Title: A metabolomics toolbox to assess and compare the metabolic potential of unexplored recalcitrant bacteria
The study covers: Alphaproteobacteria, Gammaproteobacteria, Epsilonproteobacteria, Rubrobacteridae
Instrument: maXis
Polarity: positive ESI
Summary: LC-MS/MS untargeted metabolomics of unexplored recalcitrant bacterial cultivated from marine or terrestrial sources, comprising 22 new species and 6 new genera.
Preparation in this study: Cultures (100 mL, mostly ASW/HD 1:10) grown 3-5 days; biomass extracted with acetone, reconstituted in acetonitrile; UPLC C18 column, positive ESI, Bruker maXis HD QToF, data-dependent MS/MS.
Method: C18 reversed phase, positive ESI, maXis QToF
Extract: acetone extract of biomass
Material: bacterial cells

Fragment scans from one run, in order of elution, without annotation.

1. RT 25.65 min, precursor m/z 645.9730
        MZ  rel. int.
  311.2875          4
  310.2832         20
  309.2798        100
  265.2534          7
   95.0860          4
   83.0856          4
   69.0698          4

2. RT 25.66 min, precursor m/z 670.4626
        MZ  rel. int.
  670.4633        100
  668.4810          1
  667.9859          1
  636.9495          1
  636.4459          4
  635.9440          8
  635.4427         10
  310.2839          2
  309.2798          5

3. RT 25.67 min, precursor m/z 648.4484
        MZ  rel. int.
  648.4507        100
  310.2836          2
  309.2799          6

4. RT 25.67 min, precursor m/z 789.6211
        MZ  rel. int.
  789.6221        100
  789.5342          1

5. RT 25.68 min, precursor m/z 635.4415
        MZ  rel. int.
  635.4427        100
  633.4555          1
  310.2836          2
  309.2794          7
  284.2681          1
  283.2636          2

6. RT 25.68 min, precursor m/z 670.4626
        MZ  rel. int.
  670.4639        100
  636.4460          1
  635.9434          3
  635.4430          5
  310.2827          2
  309.2799          6

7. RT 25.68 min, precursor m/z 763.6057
        MZ  rel. int.
  763.6065        100
  648.9512          1
  648.4500          2
  626.9392          2
  626.4348          2

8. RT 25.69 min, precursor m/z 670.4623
        MZ  rel. int.
  670.4633        100
  636.4462          1
  635.9438          2
  635.4424          2
  310.2834          2
  309.2799          8

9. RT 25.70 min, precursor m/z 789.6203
        MZ  rel. int.
  789.6221        100
  670.9642          1
  670.4671          1

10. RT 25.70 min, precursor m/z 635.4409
        MZ  rel. int.
  635.4417        100
  633.4549          1
  310.2831          1
  309.2795          6
  284.2672          1
  283.2638          3

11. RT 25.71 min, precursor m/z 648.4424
        MZ  rel. int.
  648.4492        100
  310.2822          1
  309.2797          5

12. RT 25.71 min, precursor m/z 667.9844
        MZ  rel. int.
  635.9433          9
  635.4419         14
  310.2829         22
  309.2796        100
  265.2542          5
   95.0859          3
   83.0856          3
   81.0699          4
   69.0698          4
   67.0543          3

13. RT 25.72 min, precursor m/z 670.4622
        MZ  rel. int.
  670.4614        100
  635.9427          1
  635.4401          1
  310.2830          3
  309.2791          9

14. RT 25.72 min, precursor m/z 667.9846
        MZ  rel. int.
  635.9421          4
  635.4410          8
  310.2823         22
  309.2791        100
  265.2531          4
   95.0854          4
   69.0696          3

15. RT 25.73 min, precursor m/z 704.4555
        MZ  rel. int.
  671.9669         10
  671.4648         33
  670.9633         78
  670.4620        100
  635.9418          3
  635.4408          4

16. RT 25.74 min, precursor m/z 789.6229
        MZ  rel. int.
  789.6197        100
  671.4620          1
  670.9633          2
  670.4626          2

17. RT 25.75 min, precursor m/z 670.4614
        MZ  rel. int.
  670.4617        100
  635.4415          1
  310.2826          3
  309.2792         10

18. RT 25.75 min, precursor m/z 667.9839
        MZ  rel. int.
  635.9430          3
  635.4410          4
  310.2825         23
  309.2791        100
  265.2529          5
   95.0856          3
   83.0855          3
   69.0698          4

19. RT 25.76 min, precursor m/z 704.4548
        MZ  rel. int.
  671.9669         10
  671.4653         34
  670.9639         78
  670.4623        100

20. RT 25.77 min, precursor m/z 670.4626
        MZ  rel. int.
  670.4634        100
  310.2834          4
  309.2798         12
  265.2531          1
   95.0859          1

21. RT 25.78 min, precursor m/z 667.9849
        MZ  rel. int.
  310.2831         21
  309.2797        100
  265.2532          5
   69.0698          3

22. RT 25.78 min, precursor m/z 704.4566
        MZ  rel. int.
  671.9672          9
  671.4669         34
  670.9648         82
  670.4633        100

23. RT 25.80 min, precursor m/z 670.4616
        MZ  rel. int.
  670.4628        100
  311.2862          1
  310.2831          4
  309.2796         13
  265.2526          1

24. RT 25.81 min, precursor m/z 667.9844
        MZ  rel. int.
  310.2825         20
  309.2791        100
  265.2528          5
   95.0857          3
   81.0699          3
   69.0697          4

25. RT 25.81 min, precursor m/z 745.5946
        MZ  rel. int.
  745.5943        100
  692.4742          1
  670.9621          1
  670.4637          1
  657.9557          2
  657.4545          2

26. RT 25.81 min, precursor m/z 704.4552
        MZ  rel. int.
  671.9670         11
  671.4661         34
  670.9647         81
  670.4631        100

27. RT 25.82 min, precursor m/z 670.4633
        MZ  rel. int.
  670.4621        100
  311.2858          1
  310.2827          4
  309.2793         13
  265.2530          1
   69.0697          1

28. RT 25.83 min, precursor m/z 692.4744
        MZ  rel. int.
  692.4744        100
  690.4989          1
  658.9561          1
  658.4565          3
  657.9557          8
  657.4532          9
  310.2821          2
  309.2788          8

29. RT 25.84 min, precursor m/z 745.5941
        MZ  rel. int.
  745.5934        100
  693.4763          1
  692.9762          1
  692.4737          2
  670.4575          1
  657.9540          1
  657.4523          1

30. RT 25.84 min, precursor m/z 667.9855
        MZ  rel. int.
  310.2819         21
  309.2786        100
  265.2525          5
   95.0857          4
   83.0852          4
   81.0696          3
   69.0695          5

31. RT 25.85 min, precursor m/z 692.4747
        MZ  rel. int.
  692.4751        100
  658.9606          1
  658.4589          2
  657.9553          3
  657.4534          4
  310.2817          3
  309.2792         11

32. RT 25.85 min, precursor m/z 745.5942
        MZ  rel. int.
  745.5934        100
  693.4781          1
  692.9747          2
  692.4763          2
  657.9559          1
  657.4539          1

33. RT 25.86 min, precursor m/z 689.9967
        MZ  rel. int.
  689.9996          7
  658.4564          5
  657.9565         13
  657.4539         20
  310.2824         24
  309.2789        100
   95.0857          4
   83.0854          4
   81.0696          4
   69.0697          4

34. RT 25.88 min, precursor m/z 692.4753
        MZ  rel. int.
  692.4761        100
  658.4583          1
  657.9570          1
  657.4555          2
  310.2831          3
  309.2796         13

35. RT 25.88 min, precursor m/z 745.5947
        MZ  rel. int.
  745.5956        100
  693.9843          1
  693.4778          2
  692.9792          4
  692.4767          5
  679.4679          1
  657.4563          1

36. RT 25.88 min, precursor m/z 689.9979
        MZ  rel. int.
  690.0000          4
  657.9566          5
  657.4550          8
  310.2832         22
  309.2795        100
   69.0700          4

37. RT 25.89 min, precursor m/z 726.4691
        MZ  rel. int.
  694.4821          3
  693.9805         11
  693.4796         34
  692.9783         85
  692.4764        100
  670.4623          3
  657.9570          5
  657.4559          6

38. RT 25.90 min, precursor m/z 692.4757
        MZ  rel. int.
  692.4762        100
  657.9564          1
  657.4561          1
  311.2866          1
  310.2834          4
  309.2799         15
   69.0699          1

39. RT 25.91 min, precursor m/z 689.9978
        MZ  rel. int.
  689.9999          4
  657.4561          4
  310.2831         23
  309.2798        100
  265.2535          4
   95.0860          3
   83.0858          3
   69.0699          4

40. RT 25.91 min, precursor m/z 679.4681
        MZ  rel. int.
  679.4685        100
  677.4840          1
  648.9491          1
  648.4500          2
  644.9491          1
  644.4478          1
  310.2831          2
  309.2795          9
  284.2666          1
  283.2635          4
   95.0857          1

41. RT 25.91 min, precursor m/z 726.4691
        MZ  rel. int.
  693.9812         11
  693.4796         36
  692.9783         83
  692.4765        100

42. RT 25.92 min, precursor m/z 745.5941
        MZ  rel. int.
  745.5957        100
  693.9802          1
  693.4799          4
  692.9783          8
  692.4760         11
  680.4708          1
  679.9704          3
  679.4688          4

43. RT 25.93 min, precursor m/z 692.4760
        MZ  rel. int.
  692.4753        100
  311.2857          1
  310.2826          5
  309.2791         18
  265.2528          1
   95.0856          1
   69.0699          1

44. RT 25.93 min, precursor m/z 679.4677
        MZ  rel. int.
  679.4675        100
  677.4829          1
  648.4512          1
  644.4478          1
  310.2822          2
  309.2795          8
  284.2674          1
  283.2637          5
   69.0698          1

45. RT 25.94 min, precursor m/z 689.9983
        MZ  rel. int.
  311.2854          3
  310.2824         22
  309.2790        100
  265.2523          3
   95.0857          3
   69.0697          4

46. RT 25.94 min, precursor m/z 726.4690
        MZ  rel. int.
  693.9807         12
  693.4790         33
  692.9775         81
  692.4760        100

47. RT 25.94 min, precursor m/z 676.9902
        MZ  rel. int.
  676.9962          3
  675.4830          6
  644.4487          5
  310.2823         16
  309.2790         85
  284.2671         18
  283.2632        100
  265.2527          4
  239.2377          4
  109.1015          3
   95.0853          7
   83.0851          3
   81.0700          4
   69.0698          4

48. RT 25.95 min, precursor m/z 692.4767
        MZ  rel. int.
  692.4767        100
  311.2865          1
  310.2834          5
  309.2798         18
  265.2538          1
   95.0860          1
   83.0856          1
   81.0700          1
   69.0698          1

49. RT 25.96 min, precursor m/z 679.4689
        MZ  rel. int.
  679.4689        100
  677.4855          1
  310.2831          2
  309.2800          8
  284.2671          1
  283.2636          5

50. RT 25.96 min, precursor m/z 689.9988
        MZ  rel. int.
  690.0005          3
  310.2831         21
  309.2797        100
  265.2527          3
   95.0858          3
   69.0698          4

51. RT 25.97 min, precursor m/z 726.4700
        MZ  rel. int.
  693.9816         11
  693.4799         33
  692.9779         83
  692.4767        100
